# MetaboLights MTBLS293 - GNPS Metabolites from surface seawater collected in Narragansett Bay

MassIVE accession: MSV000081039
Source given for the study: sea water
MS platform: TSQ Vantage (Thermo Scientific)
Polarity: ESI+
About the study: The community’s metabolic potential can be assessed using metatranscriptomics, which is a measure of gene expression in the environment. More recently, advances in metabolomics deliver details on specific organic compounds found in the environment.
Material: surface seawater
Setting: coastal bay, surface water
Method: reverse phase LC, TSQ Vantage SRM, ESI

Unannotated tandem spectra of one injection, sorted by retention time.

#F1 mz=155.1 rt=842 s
[
72.9 363
109.0 211
113.9 397
126.9 290
133.9 197
134.6 146
137.0 999
142.7 377
143.4 151
155.0 785
]

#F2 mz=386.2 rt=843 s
[
210.1 84
275.3 110
296.9 217
321.7 144
323.0 999
333.1 211
350.3 162
351.3 453
368.1 370
369.2 495
]

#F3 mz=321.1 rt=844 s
[
156.1 999
232.9 210
241.1 134
259.3 174
261.1 395
274.8 160
277.3 228
279.9 239
303.2 823
321.1 464
]

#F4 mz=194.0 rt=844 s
[
58.0 71
99.8 69
120.1 52
135.0 289
151.9 119
152.8 999
159.2 31
170.9 30
176.0 83
194.1 65
]

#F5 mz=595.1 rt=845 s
[
287.0 999
291.1 117
308.6 66
309.1 337
373.3 63
444.7 81
478.3 65
552.1 142
576.8 253
578.1 70
]

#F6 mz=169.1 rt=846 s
[
109.0 258
111.0 114
123.0 245
127.9 401
132.7 272
141.0 182
148.0 120
149.1 91
150.9 999
169.1 246
]

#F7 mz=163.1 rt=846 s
[
72.9 143
89.0 296
91.0 190
106.9 628
121.0 358
121.9 999
135.1 102
139.9 104
144.9 469
163.1 570
]

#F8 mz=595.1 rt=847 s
[
287.0 999
288.1 384
292.1 269
309.0 648
310.1 616
330.1 241
368.9 140
538.3 111
577.1 141
578.3 171
]

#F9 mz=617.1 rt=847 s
[
309.1 240
331.0 999
332.0 65
414.4 62
524.2 44
541.7 57
543.3 66
578.9 63
582.4 43
599.2 225
]

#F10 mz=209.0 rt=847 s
[
121.2 95
127.0 815
164.0 247
167.0 227
167.8 288
173.0 161
181.0 148
191.2 999
194.3 142
209.2 819
]

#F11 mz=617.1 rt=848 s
[
224.9 108
319.2 64
321.2 222
331.0 999
332.1 306
374.9 78
495.2 78
502.4 85
581.0 175
600.2 611
]

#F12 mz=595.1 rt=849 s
[
287.1 999
288.1 432
289.2 345
291.2 271
293.2 115
309.1 510
310.2 561
311.1 352
578.4 165
579.2 169
]

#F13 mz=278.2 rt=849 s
[
201.0 126
219.1 999
233.1 193
236.8 66
]

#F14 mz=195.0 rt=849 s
[
58.0 33
88.9 30
134.9 175
138.0 45
148.9 72
153.0 46
153.8 999
177.0 116
195.1 35
]

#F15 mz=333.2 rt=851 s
[
175.2 50
219.0 96
239.1 56
273.0 61
278.8 102
286.8 52
287.3 66
297.0 360
315.1 999
316.1 184
]

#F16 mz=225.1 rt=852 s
[
82.8 999
125.0 545
143.1 303
165.0 180
183.8 492
204.0 132
207.1 472
212.9 194
213.8 204
225.3 160
]

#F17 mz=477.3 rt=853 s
[
431.2 68
435.5 79
439.1 49
441.5 70
454.6 86
459.1 75
460.1 50
467.6 135
468.2 54
477.4 999
]

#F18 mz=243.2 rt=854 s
[
155.2 100
159.0 32
160.8 42
163.1 32
197.1 56
198.2 999
222.6 178
225.1 654
225.9 38
243.3 109
]

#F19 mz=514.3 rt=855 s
[
215.0 133
340.2 33
391.4 58
430.8 32
435.2 32
440.7 57
478.2 101
479.3 999
495.6 100
497.0 833
]

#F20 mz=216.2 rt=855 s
[
159.9 160
171.3 286
174.9 512
195.7 102
197.8 999
198.3 189
199.1 968
203.5 99
207.1 194
216.1 576
]

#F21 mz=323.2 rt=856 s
[
231.2 270
241.1 76
263.1 310
268.0 152
278.3 119
280.2 100
282.0 176
286.9 334
305.3 999
308.1 111
]

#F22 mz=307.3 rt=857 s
[
146.1 97
209.0 110
216.8 91
265.2 87
271.0 187
288.2 92
289.1 434
289.9 999
297.5 292
307.1 346
]

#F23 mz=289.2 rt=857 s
[
145.1 108
167.0 173
177.2 106
189.2 214
215.1 97
229.4 133
243.0 107
247.2 104
247.8 286
271.1 999
]

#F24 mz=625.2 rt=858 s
[
291.1 238
309.1 603
317.1 999
359.2 145
454.9 122
566.6 223
579.3 134
581.2 168
607.5 160
615.9 199
]

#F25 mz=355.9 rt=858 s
[
238.1 487
274.1 223
293.0 397
303.2 367
319.6 326
321.0 493
336.1 262
337.2 420
338.1 999
341.0 253
]

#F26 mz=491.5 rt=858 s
[
183.7 173
284.4 579
355.0 179
377.0 199
431.9 179
432.7 617
451.5 156
463.0 421
473.2 999
474.3 155
]

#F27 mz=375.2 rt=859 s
[
194.7 52
223.1 177
293.2 73
311.2 125
312.3 67
329.2 51
331.3 77
339.2 125
356.3 45
357.1 999
]

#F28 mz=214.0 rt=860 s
[
88.0 320
158.0 438
168.1 246
172.9 772
185.2 292
192.9 363
195.0 719
195.8 999
196.9 303
214.3 658
]

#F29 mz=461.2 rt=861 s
[
335.1 999
336.1 226
461.2 117
]

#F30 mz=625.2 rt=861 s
[
290.3 156
291.2 153
292.2 128
317.1 999
318.0 233
378.3 211
393.3 147
554.1 131
594.1 151
608.1 251
]

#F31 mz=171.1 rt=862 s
[
88.1 95
88.9 615
90.0 296
125.9 454
130.0 139
131.0 104
144.1 64
151.6 204
154.1 238
154.9 999
]

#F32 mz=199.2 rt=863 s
[
83.8 39
95.0 37
107.8 34
111.1 39
120.9 39
157.9 999
178.1 49
181.0 189
187.1 35
199.1 606
]

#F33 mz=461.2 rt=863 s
[
335.1 999
336.1 184
337.1 31
461.2 136
]

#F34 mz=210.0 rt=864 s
[
127.0 999
153.0 162
165.0 139
168.9 600
191.0 167
192.1 432
193.0 325
194.1 190
197.9 210
210.0 215
]

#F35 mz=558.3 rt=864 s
[
215.1 371
347.1 52
391.4 66
435.0 106
479.4 65
513.6 56
523.3 999
540.4 133
541.2 797
558.7 57
]

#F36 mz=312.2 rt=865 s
[
253.4 51
259.0 69
264.3 370
266.9 79
270.1 65
271.0 115
276.2 309
294.3 999
298.0 48
312.3 99
]

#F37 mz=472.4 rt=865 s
[
261.9 268
302.9 105
313.4 102
353.3 101
354.7 154
355.2 106
427.2 376
437.2 163
455.0 999
462.8 418
]

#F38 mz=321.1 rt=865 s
[
156.0 748
190.8 223
209.2 199
260.9 999
275.0 291
280.0 336
285.2 205
303.1 573
311.5 157
312.7 156
]

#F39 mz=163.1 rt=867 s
[
89.0 418
90.9 533
107.0 982
119.9 128
120.9 663
121.9 999
135.1 124
139.9 239
145.0 897
163.1 705
]

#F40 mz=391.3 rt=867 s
[
148.9 999
150.0 943
261.4 299
262.3 364
266.1 234
281.1 369
347.0 586
361.0 375
375.0 656
384.2 259
]

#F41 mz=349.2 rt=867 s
[
148.9 140
173.2 200
225.1 114
261.1 132
285.5 325
290.9 129
313.1 175
318.6 171
331.2 999
339.8 217
]

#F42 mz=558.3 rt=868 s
[
215.2 115
302.2 110
344.0 92
368.2 74
436.6 90
511.4 73
523.3 657
524.3 937
541.1 999
542.2 226
]

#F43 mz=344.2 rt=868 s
[
251.1 197
255.1 354
273.2 469
275.1 255
291.2 504
303.0 263
308.5 281
309.1 999
323.5 203
326.1 503
]

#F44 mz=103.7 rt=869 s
[
59.9 317
82.3 999
82.9 232
83.4 34
91.2 304
91.7 111
]

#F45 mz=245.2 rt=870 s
[
110.9 369
124.9 55
128.9 148
169.0 580
187.0 999
200.0 467
201.0 33
227.1 401
245.2 34
]

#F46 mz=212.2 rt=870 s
[
118.9 82
121.1 75
149.0 330
167.0 439
170.0 109
171.0 168
177.2 64
194.1 999
195.0 125
212.0 319
]

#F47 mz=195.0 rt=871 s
[
58.0 45
133.0 34
135.0 166
138.0 32
149.0 46
153.9 999
159.2 34
174.2 66
177.1 102
195.2 51
]

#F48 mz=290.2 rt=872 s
[
222.2 84
226.2 369
230.1 90
244.3 127
245.2 999
247.5 213
249.0 462
271.9 274
273.0 329
274.7 159
]

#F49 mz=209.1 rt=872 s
[
109.0 300
123.1 63
127.0 254
134.9 110
153.1 156
163.1 39
167.8 86
173.1 67
191.1 999
209.2 331
]

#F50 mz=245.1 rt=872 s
[
110.9 247
111.9 324
128.9 98
129.7 103
169.1 281
170.0 492
187.1 336
188.0 999
201.2 55
228.0 357
]

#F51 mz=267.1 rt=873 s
[
151.2 160
165.1 134
185.2 178
208.7 114
210.8 134
220.9 206
225.2 114
225.8 167
232.2 267
249.0 999
]

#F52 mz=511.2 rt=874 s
[
267.1 999
313.0 30
325.3 40
438.9 55
470.3 34
493.1 191
502.5 249
]

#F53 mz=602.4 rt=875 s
[
215.0 244
302.9 99
347.1 128
391.2 101
479.2 209
523.5 100
566.8 128
567.3 999
585.1 546
593.2 108
]

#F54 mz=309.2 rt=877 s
[
175.0 263
214.1 107
249.3 208
255.1 100
263.0 183
267.8 108
273.3 339
290.5 178
291.2 999
309.1 91
]

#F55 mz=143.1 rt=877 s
[
71.0 282
97.1 249
100.9 143
101.8 733
110.8 250
121.9 494
124.9 999
131.5 249
133.5 243
143.2 208
]

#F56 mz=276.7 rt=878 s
[
216.2 148
226.7 194
231.1 835
233.1 187
235.0 999
258.7 406
259.4 285
261.2 263
276.4 141
276.9 229
]

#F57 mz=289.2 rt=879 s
[
144.9 523
151.8 162
190.1 207
220.9 297
225.1 213
226.1 212
243.0 359
247.8 574
265.6 304
271.1 999
]

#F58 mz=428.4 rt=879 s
[
128.9 718
159.8 231
269.8 999
288.2 295
372.8 264
378.6 428
386.8 242
393.3 407
411.0 415
419.1 241
]

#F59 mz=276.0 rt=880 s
[
137.2 117
163.2 116
174.3 114
230.0 130
234.8 999
241.3 109
252.5 143
258.2 170
264.2 161
267.1 163
]

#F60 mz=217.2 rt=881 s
[
72.9 192
157.0 833
171.1 113
174.1 121
176.0 271
189.0 999
199.1 246
200.1 125
207.7 111
217.1 344
]
